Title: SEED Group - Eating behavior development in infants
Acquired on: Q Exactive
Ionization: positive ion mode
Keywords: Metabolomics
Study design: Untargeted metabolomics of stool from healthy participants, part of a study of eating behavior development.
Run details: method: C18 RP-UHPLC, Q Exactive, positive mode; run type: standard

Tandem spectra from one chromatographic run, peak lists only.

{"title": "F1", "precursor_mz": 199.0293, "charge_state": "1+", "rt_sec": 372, "data": [[74.0966,0.075],[84.9599,0.099],[97.0076,0.146],[106.9920,0.449],[125.0026,1.000],[158.0030,0.537],[174.9853,0.057],[176.0133,0.297],[176.9812,0.095],[184.9609,0.055]]}

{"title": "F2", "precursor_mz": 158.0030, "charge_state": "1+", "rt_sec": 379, "data": [[56.9653,0.037],[74.9312,0.025],[78.9972,0.062],[84.9598,0.055],[90.9767,0.125],[97.0077,0.361],[102.0915,0.087],[106.9920,0.402],[125.0026,1.000],[128.0193,0.039]]}

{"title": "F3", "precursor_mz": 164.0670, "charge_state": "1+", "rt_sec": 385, "data": [[82.0139,0.125],[84.9599,0.064],[100.0244,1.000],[101.0248,0.083],[107.0602,0.190],[118.0349,0.375],[123.0405,0.075],[124.0872,0.050],[140.0300,0.060],[148.0869,0.277]]}

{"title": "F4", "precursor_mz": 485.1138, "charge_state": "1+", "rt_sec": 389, "data": [[58.9609,0.134],[196.9778,0.076],[234.2630,0.058],[236.9344,0.072],[370.9940,0.069],[438.8292,0.081],[444.1259,0.071],[451.3211,0.058],[485.1149,1.000]]}

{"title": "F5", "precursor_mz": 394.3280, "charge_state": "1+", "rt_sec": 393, "data": [[57.0705,0.043],[69.0403,0.025],[69.0703,0.030],[81.0701,0.050],[88.1235,0.027],[95.0160,0.066],[182.0491,0.027],[366.8618,0.035],[377.3005,0.035],[394.3292,1.000]]}

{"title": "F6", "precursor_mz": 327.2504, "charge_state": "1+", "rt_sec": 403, "data": [[69.0702,0.024],[77.0056,0.157],[81.0700,0.028],[83.0857,0.026],[95.0160,1.000],[95.0855,0.024],[97.1011,0.034],[113.0265,0.034],[310.3097,0.053],[327.2469,0.867]]}

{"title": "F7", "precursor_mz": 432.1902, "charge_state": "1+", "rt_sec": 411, "data": [[363.1695,1.000],[367.2348,0.293],[381.1798,0.760],[385.2458,0.649],[386.2473,0.601],[391.1649,0.918],[403.2579,0.466],[404.2559,0.359],[404.8527,0.363],[409.1770,0.505]]}

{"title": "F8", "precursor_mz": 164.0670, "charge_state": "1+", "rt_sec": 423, "data": [[82.0140,0.133],[100.0244,1.000],[101.0255,0.056],[105.0337,0.092],[107.0604,0.216],[113.9640,0.056],[118.0351,0.388],[123.0404,0.066],[124.0874,0.081],[148.0871,0.311]]}

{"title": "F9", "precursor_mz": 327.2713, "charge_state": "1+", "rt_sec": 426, "data": [[69.0703,0.027],[71.0608,0.025],[77.0056,0.172],[81.0701,0.025],[83.0857,0.027],[95.0160,1.000],[95.0857,0.027],[97.1013,0.032],[113.0265,0.037],[327.2725,0.314]]}

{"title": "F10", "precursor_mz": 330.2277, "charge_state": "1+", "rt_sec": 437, "data": [[90.9768,0.214],[97.0129,0.072],[153.0035,0.126],[155.0192,0.180],[171.0141,1.000],[220.9344,0.095],[221.1026,0.077],[223.1179,0.104],[239.1132,0.472],[307.2116,0.244]]}

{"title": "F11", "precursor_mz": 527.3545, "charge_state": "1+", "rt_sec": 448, "data": [[57.0705,0.056],[71.9138,0.043],[87.0437,0.054],[89.0598,0.101],[90.9769,0.043],[98.0596,0.048],[133.0857,0.110],[343.9350,0.054],[402.7935,0.045],[527.3525,1.000]]}

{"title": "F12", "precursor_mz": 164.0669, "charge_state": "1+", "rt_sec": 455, "data": [[82.0138,0.159],[83.0605,0.088],[100.0244,1.000],[105.0336,0.141],[107.0603,0.311],[113.9637,0.130],[118.0350,0.429],[123.0405,0.077],[124.0868,0.115],[148.0870,0.456]]}

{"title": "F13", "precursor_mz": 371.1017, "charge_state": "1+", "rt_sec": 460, "data": [[73.0470,0.256],[91.0575,1.000],[95.0160,0.064],[118.0325,0.053],[136.0428,0.358],[268.9776,0.104],[285.0091,0.464],[303.0206,0.053],[329.2199,0.062],[355.0721,0.262]]}

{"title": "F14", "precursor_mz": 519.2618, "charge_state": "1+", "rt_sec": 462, "data": [[91.0572,0.024],[135.0445,0.024],[167.0554,0.023],[251.0470,0.072],[299.0619,0.105],[307.1078,0.095],[363.1715,0.202],[364.1768,0.021],[419.2351,0.078],[519.2615,1.000]]}

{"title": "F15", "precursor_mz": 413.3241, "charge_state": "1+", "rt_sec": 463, "data": [[83.0860,0.013],[322.2213,0.013],[376.3210,0.018],[413.3263,1.000]]}

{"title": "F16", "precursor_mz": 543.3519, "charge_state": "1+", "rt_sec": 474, "data": [[188.8476,0.066],[287.1104,1.000],[291.2264,0.098],[301.1258,0.265],[315.1410,0.087],[343.1762,0.078],[371.2049,0.084],[507.7093,0.068],[525.3400,0.114],[543.3476,0.282]]}

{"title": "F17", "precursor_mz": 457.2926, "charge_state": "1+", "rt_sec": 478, "data": [[57.0705,0.045],[175.0009,0.035],[301.7302,0.034],[315.1546,0.077],[339.2330,0.139],[457.2928,1.000]]}

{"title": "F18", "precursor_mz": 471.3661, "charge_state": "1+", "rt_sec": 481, "data": [[65.9520,0.057],[71.0859,0.063],[100.0380,0.065],[105.0336,0.084],[136.0752,0.065],[153.0034,0.062],[171.0139,1.000],[239.1133,0.387],[377.8270,0.093]]}

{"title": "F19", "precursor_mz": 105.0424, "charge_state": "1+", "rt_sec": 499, "data": [[58.0657,0.112],[60.9582,0.739],[62.9295,0.119],[64.0162,1.000],[64.9278,0.143],[64.9554,0.123],[72.0096,0.028],[81.0144,0.461],[90.0198,0.267]]}

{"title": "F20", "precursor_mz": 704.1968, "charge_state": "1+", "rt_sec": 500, "data": [[73.0471,0.340],[91.0574,1.000],[167.0555,0.252],[223.0637,0.786],[225.0430,0.476],[285.0083,0.355],[299.0609,0.900],[355.0706,0.863],[356.0710,0.255],[359.0287,0.362]]}

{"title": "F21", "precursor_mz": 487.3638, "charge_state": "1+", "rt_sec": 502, "data": [[81.0699,0.061],[83.0857,0.026],[90.9769,0.024],[95.0856,0.033],[153.0032,0.126],[155.0191,0.191],[171.0141,1.000],[172.0144,0.070],[221.1017,0.027],[239.1132,0.422]]}

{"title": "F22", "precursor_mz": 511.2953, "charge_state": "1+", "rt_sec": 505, "data": [[84.9576,0.011],[89.0597,0.016],[136.9121,0.009],[140.1054,0.011],[229.1570,0.088],[275.1169,0.255],[276.1217,0.017],[481.2863,0.015],[511.2948,1.000]]}

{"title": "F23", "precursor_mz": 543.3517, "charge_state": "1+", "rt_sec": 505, "data": [[243.0855,0.055],[261.0946,0.056],[287.1100,1.000],[288.1100,0.064],[291.2284,0.072],[301.1256,0.234],[311.2942,0.181],[315.1414,0.066],[357.1502,0.065],[385.1840,0.087]]}

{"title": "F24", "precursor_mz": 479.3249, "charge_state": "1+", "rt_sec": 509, "data": [[89.0596,0.101],[98.9844,0.063],[124.9374,0.250],[142.0272,0.051],[223.0630,0.093],[225.0441,0.059],[299.0631,0.063],[311.2926,0.098],[343.7934,0.053],[479.3280,1.000]]}

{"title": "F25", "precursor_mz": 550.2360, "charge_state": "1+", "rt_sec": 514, "data": [[89.0597,0.353],[91.0573,0.396],[223.0639,0.929],[225.0431,0.888],[227.0233,0.507],[237.1333,0.311],[283.0306,0.518],[293.1420,1.000],[299.0620,0.788],[355.0703,0.330]]}

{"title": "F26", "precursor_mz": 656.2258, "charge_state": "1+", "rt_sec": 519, "data": [[89.0598,0.229],[90.0631,0.021],[133.0858,0.096],[171.0144,0.072],[177.1127,0.048],[311.2938,0.657],[312.2972,1.000],[313.3004,0.138]]}

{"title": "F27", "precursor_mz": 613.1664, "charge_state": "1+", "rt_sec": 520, "data": [[73.0472,0.398],[91.0574,1.000],[223.0639,0.350],[285.0096,0.266],[286.0103,0.283],[311.2939,0.151],[313.3015,0.276],[355.0697,0.276],[356.0713,0.310],[357.0688,0.250]]}

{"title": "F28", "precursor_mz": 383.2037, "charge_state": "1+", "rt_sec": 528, "data": [[138.0832,0.065],[144.0603,0.069],[172.9056,0.071],[383.2047,1.000]]}

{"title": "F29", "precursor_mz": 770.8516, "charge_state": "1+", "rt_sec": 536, "data": [[60.0532,0.031],[89.0597,0.210],[90.9766,0.466],[126.1157,0.029],[133.0854,0.054],[158.9642,0.635],[226.9518,1.000],[264.3261,0.038],[362.9278,0.177],[512.0045,0.036]]}

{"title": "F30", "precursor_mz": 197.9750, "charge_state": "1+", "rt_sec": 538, "data": [[62.9821,1.000],[90.9768,0.104],[91.0544,0.048],[129.9877,0.929],[142.9468,0.030]]}

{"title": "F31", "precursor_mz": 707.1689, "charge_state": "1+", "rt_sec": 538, "data": [[65.9466,0.032],[89.0596,0.191],[91.0572,0.093],[123.0698,0.040],[206.2072,0.038],[301.0542,0.049],[347.1246,0.048],[357.0699,0.063],[499.7219,0.044],[707.1691,1.000]]}

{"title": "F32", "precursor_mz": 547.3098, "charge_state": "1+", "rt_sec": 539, "data": [[86.0213,0.047],[100.8511,0.042],[124.9375,0.061],[140.0679,0.141],[166.1370,0.048],[216.9233,0.042],[237.2671,0.041],[407.8487,0.040],[479.3238,1.000],[480.3242,0.128]]}

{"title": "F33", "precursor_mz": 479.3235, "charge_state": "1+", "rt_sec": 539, "data": [[80.9482,0.076],[89.0594,0.047],[98.9841,0.053],[124.9374,0.250],[142.0641,0.034],[173.9354,0.036],[189.2412,0.033],[216.9228,0.057],[311.2950,0.037],[479.3245,1.000]]}

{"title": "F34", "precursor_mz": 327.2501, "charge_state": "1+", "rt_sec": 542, "data": [[82.9450,0.080],[89.0597,0.049],[90.9767,0.477],[129.9879,0.037],[158.9651,0.033],[281.1290,0.032],[327.2497,1.000]]}

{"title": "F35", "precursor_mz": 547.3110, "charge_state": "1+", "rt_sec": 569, "data": [[90.9767,0.035],[124.9378,0.162],[226.9522,0.048],[258.9657,0.035],[311.1361,0.039],[338.9176,0.038],[394.6883,0.038],[431.2445,0.035],[479.3238,1.000],[480.3268,0.175]]}

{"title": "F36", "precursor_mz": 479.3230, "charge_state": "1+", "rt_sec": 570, "data": [[80.9481,0.036],[90.9765,0.038],[97.9083,0.026],[98.9844,0.047],[124.9373,0.261],[129.9872,0.026],[158.9634,0.029],[174.1805,0.027],[311.1342,0.115],[479.3239,1.000]]}
